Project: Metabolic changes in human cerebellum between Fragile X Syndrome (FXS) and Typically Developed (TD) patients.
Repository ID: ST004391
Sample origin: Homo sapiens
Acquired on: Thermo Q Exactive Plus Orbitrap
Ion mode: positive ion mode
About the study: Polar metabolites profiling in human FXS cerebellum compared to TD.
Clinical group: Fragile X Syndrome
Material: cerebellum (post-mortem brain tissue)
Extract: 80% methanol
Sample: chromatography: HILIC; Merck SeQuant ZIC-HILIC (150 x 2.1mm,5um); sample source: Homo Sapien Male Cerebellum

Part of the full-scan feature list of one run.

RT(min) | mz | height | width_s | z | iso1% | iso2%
9.99 | 238.952 | 9.6e4 | 60 | - | - | -
9.99 | 260.934 | 3.2e4 | 47 | - | - | -
9.99 | 293.907 | 2.8e4 | 19 | - | - | -
9.99 | 257.905 | 2.1e4 | 20 | - | - | -
10.01 | 164.930 | 6.5e4 | 79 | - | - | -
10.01 | 203.007 | 5.0e4 | 47 | - | - | -
10.01 | 234.939 | 2.9e4 | 63 | - | - | -
10.01 | 147.065 | 2.3e4 | 45 | - | - | -
10.01 | 278.211 | 1.8e4 | 10 | - | - | -
10.04 | 237.955 | 1.1e5 | 59 | - | - | -
10.04 | 124.087 | 4.8e4 | 22 | - | - | -
10.04 | 212.165 | 2.7e4 | 86 | - | - | -
10.04 | 183.186 | 2.3e4 | 13 | - | - | -
10.04 | 234.879 | 2.3e4 | 15 | - | - | -
10.06 | 258.939 | 8.6e4 | 35 | - | - | -
10.06 | 265.112 | 6.5e4 | 28 | - | - | -
10.06 | 205.155 | 4.4e4 | 18 | - | - | -
10.06 | 262.907 | 4.0e4 | 29 | - | - | -
10.06 | 212.957 | 3.4e4 | 70 | - | - | -
10.06 | 562.155 | 2.6e4 | 7 | - | - | -
10.06 | 124.044 | 2.6e4 | 23 | - | - | -
10.06 | 155.997 | 2.5e4 | 26 | - | - | -
10.09 | 216.878 | 3.8e4 | 146 | - | - | -
10.09 | 684.201 | 3.4e4 | 19 | - | - | -
10.09 | 176.092 | 3.0e4 | 41 | - | - | -
10.09 | 589.044 | 2.8e4 | 10 | - | - | -
10.09 | 188.176 | 2.5e4 | 12 | - | - | -
10.09 | 240.988 | 2.5e4 | 25 | - | - | -
10.09 | 167.154 | 2.4e4 | 66 | - | - | -
10.09 | 262.970 | 2.4e4 | 20 | - | - | -
10.09 | 165.068 | 2.3e4 | 25 | - | - | -
10.09 | 226.180 | 2.3e4 | 23 | - | - | -
10.09 | 202.144 | 2.2e4 | 18 | - | - | -
10.09 | 136.112 | 1.8e4 | 16 | - | - | -
10.09 | 612.119 | 1.7e4 | 9 | - | - | -
10.11 | 235.913 | 3.2e4 | 15 | - | - | -
10.11 | 143.118 | 2.8e4 | 29 | - | - | -
10.11 | 124.076 | 2.3e4 | 34 | - | - | -
10.11 | 308.279 | 1.9e4 | 12 | - | - | -
10.11 | 219.174 | 1.8e4 | 10 | - | - | -
10.11 | 158.002 | 1.7e4 | 15 | - | - | -
10.14 | 405.009 | 5.7e4 | 12 | - | - | -
10.14 | 584.088 | 5.5e4 | 9 | - | - | -
10.14 | 422.036 | 3.6e4 | 9 | - | - | -
10.14 | 166.065 | 2.5e4 | 26 | - | - | -
10.14 | 206.083 | 2.4e4 | 15 | - | - | -
10.14 | 291.130 | 2.2e4 | 7 | - | - | -
10.14 | 336.311 | 2.1e4 | 26 | - | - | -
10.16 | 134.081 | 3.9e4 | 50 | - | - | -
10.16 | 164.092 | 2.5e4 | 22 | - | - | -
10.16 | 137.025 | 2.5e4 | 10 | - | - | -
10.18 | 141.051 | 2.7e4 | 29 | - | - | -
10.18 | 252.144 | 2.3e4 | 19 | - | - | -
10.18 | 173.165 | 1.9e4 | 10 | - | - | -
10.21 | 386.047 | 4.5e4 | 12 | - | - | -
10.21 | 210.197 | 3.5e4 | 44 | - | - | -
10.21 | 152.057 | 2.9e4 | 12 | - | - | -
10.21 | 78.956 | 2.1e4 | 18 | - | - | -
10.21 | 249.929 | 1.8e4 | 16 | - | - | -
10.26 | 152.071 | 2.6e4 | 82 | - | - | -
10.26 | 229.235 | 2.5e4 | 32 | - | - | -
10.28 | 488.358 | 3.2e4 | 94 | - | - | -
10.28 | 286.990 | 2.2e4 | 7 | - | - | -
10.28 | 120.066 | 1.9e4 | 12 | - | - | -
10.28 | 337.871 | 1.5e4 | 10 | - | - | -
10.31 | 283.019 | 9.5e4 | 10 | - | - | -
10.31 | 127.123 | 9.5e4 | 168 | - | - | -
10.31 | 306.094 | 6.1e4 | 10 | - | - | -
10.31 | 278.063 | 4.4e4 | 9 | - | - | -
10.31 | 243.026 | 4.2e4 | 7 | - | - | -
10.31 | 119.090 | 2.8e4 | 70 | - | - | -
10.31 | 297.242 | 2.5e4 | 48 | - | - | -
10.31 | 766.544 | 2.4e4 | 9 | - | - | -
10.31 | 114.105 | 2.2e4 | 6 | - | - | -
10.31 | 251.200 | 1.8e4 | 23 | - | - | -
10.33 | 175.144 | 1.8e5 | 13 | - | - | -
10.33 | 127.039 | 4.8e4 | 13 | - | - | -
10.33 | 225.016 | 3.8e4 | 10 | - | - | -
10.33 | 98.985 | 3.3e4 | 23 | - | - | -
10.33 | 214.981 | 2.5e4 | 37 | - | - | -
10.33 | 235.913 | 2.4e4 | 9 | - | - | -
10.33 | 132.991 | 2.1e4 | 26 | - | - | -
10.33 | 272.258 | 1.8e4 | 19 | - | - | -
10.33 | 115.095 | 1.7e4 | 7 | - | - | -
10.36 | 830.422 | 3.8e4 | 7 | - | - | -
10.36 | 180.102 | 2.8e4 | 119 | - | - | -
10.38 | 766.930 | 7.8e4 | 9 | - | - | -
10.38 | 274.274 | 3.3e4 | 107 | - | - | -
10.38 | 504.996 | 3.1e4 | 9 | - | - | -
10.38 | 96.064 | 2.8e4 | 47 | - | - | -
10.38 | 610.183 | 2.7e4 | 44 | - | - | -
10.38 | 136.087 | 2.1e4 | 13 | - | - | -
10.40 | 427.095 | 8.2e4 | 10 | - | - | -
10.40 | 84.045 | 6.7e4 | 15 | - | - | -
10.40 | 74.101 | 5.2e4 | 18 | - | - | -
10.40 | 180.904 | 3.4e4 | 64 | - | - | -
10.40 | 188.092 | 2.6e4 | 23 | - | - | -
10.40 | 171.157 | 2.5e4 | 12 | - | - | -
10.40 | 124.059 | 2.4e4 | 18 | - | - | -
10.43 | 343.054 | 1.4e5 | 10 | - | - | -
10.43 | 164.128 | 5.8e4 | 117 | - | - | -
10.43 | 287.087 | 5.4e4 | 10 | - | - | -
10.43 | 190.050 | 2.9e4 | 21 | - | - | -
10.43 | 202.144 | 2.5e4 | 13 | - | - | -
10.43 | 153.102 | 2.4e4 | 45 | - | - | -
10.43 | 365.036 | 2.3e4 | 7 | - | - | -
10.43 | 147.065 | 2.2e4 | 50 | - | - | -
10.45 | 277.103 | 8.2e4 | 10 | - | - | -
10.45 | 361.017 | 6.4e4 | 12 | - | - | -
10.45 | 134.081 | 3.8e4 | 16 | - | - | -
10.45 | 157.170 | 2.1e4 | 26 | - | - | -
10.45 | 156.984 | 1.5e4 | 7 | - | - | -
10.48 | 664.540 | 7.7e4 | 13 | - | - | -
10.48 | 712.006 | 6.4e4 | 7 | - | - | -
10.48 | 349.062 | 5.7e4 | 12 | - | - | -
10.48 | 134.118 | 3.4e4 | 200 | - | - | -
10.48 | 664.807 | 3.2e4 | 16 | - | - | -
10.48 | 447.038 | 2.8e4 | 9 | - | - | -
10.48 | 168.123 | 2.6e4 | 44 | - | - | -
10.48 | 663.453 | 2.5e4 | 19 | - | - | -
10.48 | 124.076 | 2.4e4 | 41 | - | - | -
10.50 | 208.133 | 2.6e4 | 50 | - | - | -
10.50 | 265.104 | 1.9e4 | 22 | - | - | -
10.50 | 137.071 | 1.8e4 | 19 | - | - | -
10.53 | 680.479 | 3.0e4 | 60 | - | - | -
10.53 | 128.144 | 2.2e4 | 15 | - | - | -
10.53 | 140.126 | 2.1e4 | 16 | - | - | -
10.53 | 155.997 | 2.0e4 | 25 | - | - | -
10.53 | 79.042 | 1.9e4 | 29 | - | - | -
10.55 | 166.086 | 2.6e4 | 91 | - | - | -
10.55 | 184.889 | 2.2e4 | 12 | - | - | -
10.55 | 156.158 | 2.0e4 | 13 | - | - | -
10.55 | 262.970 | 2.0e4 | 16 | - | - | -
10.58 | 708.513 | 5.5e4 | 104 | - | - | -
10.58 | 766.544 | 3.9e4 | 12 | - | - | -
10.58 | 244.191 | 3.0e4 | 191 | - | - | -
10.58 | 228.123 | 2.2e4 | 12 | - | - | -
10.58 | 201.160 | 1.9e4 | 19 | - | - | -
10.58 | 192.138 | 1.9e4 | 20 | - | - | -
10.60 | 830.505 | 6.7e4 | 16 | - | - | -
10.60 | 242.642 | 5.9e4 | 16 | - | - | -
10.60 | 124.043 | 4.6e4 | 16 | - | - | -
10.60 | 152.107 | 2.9e4 | 45 | - | - | -
10.60 | 258.279 | 2.7e4 | 13 | - | - | -
10.60 | 160.116 | 2.3e4 | 28 | - | - | -
10.60 | 187.108 | 2.2e4 | 26 | - | - | -
10.60 | 166.065 | 2.0e4 | 9 | - | - | -
10.60 | 143.118 | 1.9e4 | 28 | - | - | -
10.62 | 117.066 | 2.3e4 | 29 | - | - | -
10.62 | 182.190 | 2.2e4 | 16 | - | - | -
10.62 | 278.211 | 2.1e4 | 12 | - | - | -
10.65 | 283.019 | 9.3e4 | 10 | - | - | -
10.65 | 305.001 | 6.6e4 | 13 | - | - | -
10.65 | 262.092 | 4.4e4 | 12 | - | - | -
10.65 | 132.089 | 2.9e4 | 175 | - | - | -
10.65 | 399.010 | 2.1e4 | 7 | - | - | -
10.67 | 766.776 | 1.0e5 | 25 | - | - | -
10.67 | 830.673 | 7.1e4 | 29 | - | - | -
10.67 | 306.095 | 5.6e4 | 10 | - | - | -
10.67 | 532.439 | 3.6e4 | 42 | - | - | -
10.67 | 144.066 | 2.5e4 | 18 | - | - | -
10.67 | 156.150 | 2.3e4 | 12 | - | - | -
10.70 | 212.165 | 2.9e4 | 41 | - | - | -
10.70 | 320.975 | 2.2e4 | 12 | - | - | -
10.70 | 197.154 | 2.1e4 | 13 | - | - | -
10.70 | 195.138 | 2.0e4 | 16 | - | - | -
10.72 | 664.740 | 4.7e4 | 32 | - | - | -
10.72 | 134.081 | 3.5e4 | 12 | - | - | -
10.72 | 117.139 | 2.7e4 | 12 | - | - | -
10.72 | 216.159 | 2.0e4 | 47 | - | - | -
10.75 | 711.792 | 5.0e4 | 13 | - | - | -
10.75 | 285.181 | 3.1e4 | 34 | - | - | -
10.75 | 216.123 | 2.7e4 | 41 | - | - | -
10.75 | 138.091 | 2.3e4 | 15 | - | - | -
10.75 | 195.088 | 2.0e4 | 16 | - | - | -
10.77 | 155.920 | 2.7e4 | 19 | - | - | -
10.77 | 120.102 | 2.6e4 | 51 | - | - | -
10.77 | 285.200 | 2.4e4 | 85 | - | - | -
10.77 | 210.197 | 2.4e4 | 35 | - | - | -
10.77 | 153.091 | 2.3e4 | 28 | - | - | -
10.77 | 309.041 | 2.1e4 | 10 | - | - | -
10.80 | 176.092 | 2.7e4 | 12 | - | - | -
10.80 | 89.073 | 2.5e4 | 45 | - | - | -
10.80 | 143.082 | 2.3e4 | 22 | - | - | -
10.82 | 766.699 | 9.4e4 | 34 | - | - | -
10.82 | 830.589 | 8.8e4 | 18 | - | - | -
10.82 | 830.506 | 7.4e4 | 26 | - | - | -
10.82 | 767.084 | 6.2e4 | 15 | - | - | -
10.82 | 188.092 | 2.5e4 | 56 | - | - | -
10.82 | 168.102 | 2.5e4 | 38 | - | - | -
10.82 | 100.040 | 2.3e4 | 75 | - | - | -
10.82 | 133.097 | 2.0e4 | 13 | - | - | -
10.82 | 198.185 | 1.9e4 | 13 | - | - | -
10.82 | 140.107 | 1.8e4 | 13 | - | - | -
10.82 | 174.007 | 1.8e4 | 7 | - | - | -
10.84 | 712.291 | 5.9e4 | 10 | - | - | -
10.84 | 164.107 | 2.8e4 | 23 | - | - | -
10.84 | 187.097 | 2.2e4 | 18 | - | - | -
10.84 | 336.882 | 2.0e4 | 19 | - | - | -
10.87 | 134.081 | 3.2e4 | 10 | - | - | -
10.87 | 136.912 | 2.7e4 | 26 | - | - | -
10.87 | 239.128 | 1.9e4 | 9 | - | - | -
10.89 | 712.150 | 1.1e5 | 10 | - | - | -
10.89 | 712.007 | 8.0e4 | 7 | - | - | -
10.89 | 187.108 | 2.5e4 | 12 | - | - | -
10.89 | 149.060 | 2.5e4 | 48 | - | - | -
10.89 | 154.913 | 2.4e4 | 23 | - | - | -
10.89 | 220.894 | 2.4e4 | 15 | - | - | -
10.92 | 766.929 | 7.8e4 | 34 | - | - | -
10.92 | 664.673 | 5.5e4 | 32 | - | - | -
10.92 | 830.339 | 4.4e4 | 10 | - | - | -
10.92 | 182.009 | 2.3e4 | 15 | - | - | -
10.92 | 621.318 | 2.0e4 | 6 | - | - | -
10.94 | 766.467 | 4.8e4 | 25 | - | - | -
10.94 | 710.220 | 4.0e4 | 13 | - | - | -
10.94 | 172.112 | 3.3e4 | 78 | - | - | -
10.94 | 166.065 | 2.5e4 | 13 | - | - | -
10.94 | 229.236 | 2.0e4 | 13 | - | - | -
10.94 | 258.206 | 2.0e4 | 57 | - | - | -
10.97 | 263.087 | 7.4e4 | 13 | - | - | -
10.97 | 277.103 | 5.2e4 | 12 | - | - | -
10.97 | 160.901 | 3.0e4 | 66 | - | - | -
10.97 | 239.106 | 3.0e4 | 138 | - | - | -
10.97 | 265.104 | 2.7e4 | 23 | - | - | -
10.97 | 184.889 | 2.6e4 | 19 | - | - | -
10.97 | 124.044 | 1.8e4 | 10 | - | - | -
10.99 | 86.097 | 1.7e5 | 25 | - | - | -
10.99 | 712.078 | 9.4e4 | 9 | - | - | -
10.99 | 711.934 | 8.7e4 | 38 | 2 | 47 | -
10.99 | 766.852 | 8.6e4 | 29 | - | - | -
10.99 | 669.079 | 7.9e4 | 12 | 1 | 34 | 52
10.99 | 830.422 | 5.7e4 | 28 | 3 | 144 | -
10.99 | 830.841 | 4.8e4 | 7 | - | - | -
10.99 | 613.159 | 4.6e4 | 12 | - | - | -
10.99 | 134.081 | 3.3e4 | 10 | - | - | -
10.99 | 183.149 | 2.7e4 | 130 | - | - | -
10.99 | 190.050 | 2.6e4 | 9 | - | - | -
10.99 | 228.123 | 2.5e4 | 18 | - | - | -
10.99 | 796.540 | 2.4e4 | 45 | - | - | -
11.04 | 906.004 | 3.4e4 | 29 | - | - | -
11.04 | 212.081 | 2.9e4 | 54 | - | - | -
11.04 | 141.091 | 2.7e4 | 107 | - | - | -
11.06 | 164.921 | 5.3e4 | 16 | - | - | -
11.06 | 189.090 | 3.3e4 | 9 | - | - | -
11.06 | 114.105 | 2.7e4 | 13 | - | - | -
11.06 | 119.090 | 2.5e4 | 19 | - | - | -
11.06 | 307.948 | 2.4e4 | 25 | - | - | -
11.06 | 224.979 | 2.3e4 | 6 | - | - | -
11.09 | 142.939 | 1.1e5 | 12 | - | - | -
11.09 | 766.621 | 7.4e4 | 32 | - | - | -
11.09 | 236.948 | 6.7e4 | 10 | - | - | -
11.09 | 166.014 | 5.7e4 | 13 | - | - | -
11.09 | 258.929 | 5.6e4 | 13 | - | - | -
11.09 | 180.894 | 4.4e4 | 9 | - | - | -
11.09 | 249.072 | 4.2e4 | 10 | - | - | -
11.09 | 257.895 | 3.5e4 | 9 | - | - | -
11.09 | 238.943 | 3.4e4 | 12 | - | - | -
11.09 | 237.945 | 3.1e4 | 12 | - | - | -
11.09 | 133.101 | 2.7e4 | 101 | - | - | -
11.09 | 234.929 | 2.6e4 | 7 | - | - | -
11.09 | 202.997 | 2.5e4 | 7 | - | - | -
11.09 | 192.138 | 2.2e4 | 19 | - | - | -
11.09 | 251.201 | 2.2e4 | 20 | - | - | -
11.11 | 277.974 | 7.0e4 | 13 | - | - | -
11.11 | 711.864 | 6.4e4 | 18 | - | - | -
11.11 | 444.031 | 3.7e4 | 32 | - | - | -
11.11 | 279.969 | 3.7e4 | 9 | - | - | -
11.11 | 260.148 | 3.1e4 | 19 | - | - | -
11.11 | 143.082 | 2.6e4 | 26 | - | - | -
11.11 | 711.720 | 1.7e4 | 10 | - | - | -
11.14 | 713.220 | 5.7e4 | 19 | - | - | -
11.14 | 828.087 | 4.1e4 | 13 | - | - | -
11.14 | 149.096 | 2.5e4 | 44 | - | - | -
11.16 | 767.007 | 7.9e4 | 12 | - | - | -
11.16 | 711.791 | 4.7e4 | 12 | - | - | -
11.16 | 89.073 | 2.4e4 | 15 | - | - | -
11.16 | 230.175 | 2.3e4 | 81 | - | - | -
11.16 | 117.139 | 2.2e4 | 12 | - | - | -
11.19 | 171.100 | 2.8e4 | 42 | - | - | -
11.19 | 258.279 | 2.2e4 | 37 | - | - | -
11.19 | 139.087 | 2.1e4 | 16 | - | - | -
11.21 | 712.435 | 4.4e4 | 6 | - | - | -
11.21 | 710.363 | 3.2e4 | 29 | - | - | -
11.21 | 680.481 | 3.1e4 | 10 | - | - | -
11.21 | 420.332 | 3.0e4 | 190 | - | - | -
11.21 | 184.133 | 2.0e4 | 12 | - | - | -
11.23 | 132.077 | 1.8e5 | 6 | - | - | -
11.23 | 664.607 | 3.3e4 | 23 | - | - | -
11.23 | 297.242 | 2.7e4 | 63 | - | - | -
11.23 | 124.059 | 2.4e4 | 53 | - | - | -
11.23 | 265.104 | 2.4e4 | 25 | - | - | -
11.23 | 114.055 | 2.3e4 | 16 | - | - | -
11.23 | 684.202 | 1.9e4 | 12 | - | - | -
11.26 | 712.364 | 6.4e4 | 6 | - | - | -
11.26 | 709.791 | 4.7e4 | 34 | - | - | -
11.26 | 88.073 | 4.4e4 | 110 | - | - | -
11.26 | 235.080 | 2.6e4 | 28 | - | - | -
11.26 | 174.112 | 2.2e4 | 10 | - | - | -
11.26 | 577.414 | 2.0e4 | 19 | - | - | -
11.26 | 87.045 | 2.0e4 | 26 | - | - | -
11.28 | 189.160 | 1.6e5 | 13 | - | - | -
11.28 | 325.220 | 2.2e4 | 16 | - | - | -
11.31 | 710.077 | 5.6e4 | 34 | - | - | -
11.31 | 256.916 | 5.6e4 | 125 | - | - | -
11.31 | 766.545 | 4.9e4 | 13 | - | - | -
11.31 | 143.118 | 2.4e4 | 31 | - | - | -
11.31 | 155.047 | 2.4e4 | 10 | - | - | -
11.33 | 156.102 | 3.2e4 | 26 | - | - | -
11.33 | 153.102 | 2.2e4 | 18 | - | - | -
11.33 | 155.997 | 2.0e4 | 9 | - | - | -
11.33 | 229.235 | 2.0e4 | 18 | - | - | -
11.36 | 988.761 | 1.1e5 | 6 | - | - | -
11.36 | 712.222 | 5.3e4 | 15 | - | - | -
11.36 | 664.807 | 3.3e4 | 25 | - | - | -
11.36 | 171.142 | 2.9e4 | 67 | - | - | -
11.36 | 202.144 | 2.6e4 | 10 | - | - | -
11.36 | 138.091 | 2.3e4 | 28 | - | - | -
11.36 | 157.097 | 2.1e4 | 13 | - | - | -
11.36 | 212.957 | 1.9e4 | 18 | - | - | -
11.38 | 199.170 | 2.2e4 | 25 | - | - | -
11.38 | 141.051 | 2.2e4 | 19 | - | - | -
11.38 | 124.044 | 1.9e4 | 15 | - | - | -
11.41 | 606.084 | 3.6e4 | 7 | - | - | -
11.41 | 307.948 | 2.7e4 | 25 | - | - | -
11.41 | 219.174 | 2.5e4 | 22 | - | - | -
11.41 | 83.050 | 2.1e4 | 13 | - | - | -
11.45 | 988.583 | 1.3e5 | 19 | 1 | 23 | -
11.45 | 988.996 | 4.4e4 | 12 | - | - | -
11.45 | 208.133 | 3.0e4 | 28 | - | - | -
11.45 | 285.200 | 2.6e4 | 23 | - | - | -
11.45 | 437.346 | 2.0e4 | 16 | - | - | -
11.48 | 988.820 | 8.9e4 | 9 | - | - | -
11.48 | 988.527 | 8.4e4 | 16 | - | - | -
11.48 | 164.136 | 2.9e4 | 66 | - | - | -
11.48 | 884.629 | 2.7e4 | 13 | - | - | -
11.50 | 133.097 | 8.4e4 | 22 | - | - | -
11.50 | 988.879 | 6.0e4 | 22 | - | - | -
11.50 | 88.079 | 3.9e4 | 44 | - | - | -
11.50 | 274.274 | 2.6e4 | 25 | - | - | -
11.50 | 125.082 | 2.5e4 | 15 | - | - | -
11.50 | 174.149 | 2.2e4 | 9 | - | - | -
11.50 | 290.269 | 1.9e4 | 15 | - | - | -
11.50 | 168.102 | 1.9e4 | 19 | - | - | -
11.50 | 184.170 | 1.9e4 | 10 | - | - | -
11.53 | 933.830 | 7.6e4 | 22 | - | - | -
11.53 | 934.053 | 4.0e4 | 10 | - | - | -
11.53 | 418.379 | 3.3e4 | 13 | - | - | -
11.53 | 230.175 | 2.8e4 | 10 | - | - | -
11.53 | 100.040 | 2.5e4 | 49 | - | - | -
11.55 | 933.999 | 5.1e4 | 12 | - | - | -
11.55 | 989.761 | 3.7e4 | 9 | - | - | -
11.55 | 709.491 | 3.4e4 | 143 | - | - | -
11.55 | 316.285 | 2.0e4 | 25 | - | - | -
11.57 | 988.465 | 1.4e5 | 7 | - | - | -
11.57 | 988.644 | 1.4e5 | 7 | - | - | -
11.57 | 988.701 | 1.3e5 | 10 | - | - | -
11.57 | 988.407 | 1.2e5 | 10 | - | - | -
11.57 | 988.939 | 4.9e4 | 25 | - | - | -
11.57 | 134.081 | 3.4e4 | 44 | - | - | -
11.57 | 124.112 | 2.9e4 | 91 | - | - | -
11.60 | 116.071 | 8.2e4 | 35 | - | - | -
11.60 | 140.082 | 2.6e4 | 15 | - | - | -
11.62 | 856.146 | 3.2e4 | 15 | - | - | -
11.62 | 87.056 | 2.6e4 | 44 | - | - | -
11.62 | 171.157 | 2.5e4 | 61 | - | - | -
11.62 | 285.181 | 2.3e4 | 42 | - | - | -
11.65 | 172.112 | 3.2e4 | 22 | - | - | -
11.65 | 126.092 | 2.7e4 | 61 | - | - | -
11.65 | 174.112 | 2.5e4 | 9 | - | - | -
11.67 | 189.135 | 5.2e4 | 15 | - | - | -
11.67 | 150.091 | 2.7e4 | 167 | - | - | -
11.67 | 160.116 | 2.6e4 | 31 | - | - | -
11.67 | 190.050 | 2.5e4 | 15 | - | - | -
11.70 | 185.117 | 2.6e4 | 6 | - | - | -
11.70 | 210.197 | 2.1e4 | 10 | - | - | -
11.70 | 166.086 | 2.0e4 | 19 | - | - | -
11.72 | 766.698 | 4.7e4 | 15 | - | - | -
11.72 | 988.997 | 3.8e4 | 7 | - | - | -
11.72 | 855.860 | 3.1e4 | 12 | - | - | -
11.72 | 182.165 | 2.9e4 | 26 | - | - | -
11.74 | 74.098 | 1.2e5 | 9 | - | - | -
11.74 | 988.524 | 9.5e4 | 9 | - | - | -
11.74 | 153.102 | 3.0e4 | 22 | - | - | -
11.74 | 308.007 | 2.6e4 | 74 | - | - | -
11.74 | 399.250 | 2.2e4 | 51 | - | - | -
11.77 | 144.102 | 1.0e5 | 19 | - | - | -
11.77 | 212.165 | 3.0e4 | 125 | - | - | -
11.77 | 216.123 | 2.7e4 | 41 | - | - | -
11.77 | 164.107 | 2.4e4 | 22 | - | - | -
11.77 | 185.129 | 1.9e4 | 12 | - | - | -
11.79 | 256.263 | 2.3e4 | 17 | - | - | -
11.82 | 134.081 | 3.8e4 | 16 | - | - | -
11.82 | 307.948 | 3.2e4 | 119 | - | - | -
11.82 | 309.041 | 3.0e4 | 93 | - | - | -
11.82 | 198.962 | 2.3e4 | 20 | - | - | -
11.82 | 255.195 | 2.1e4 | 16 | - | - | -
11.82 | 199.133 | 1.6e4 | 13 | - | - | -
11.84 | 755.049 | 4.8e4 | 9 | - | - | -
11.84 | 98.072 | 3.9e4 | 208 | - | - | -
11.84 | 610.183 | 2.4e4 | 29 | - | - | -
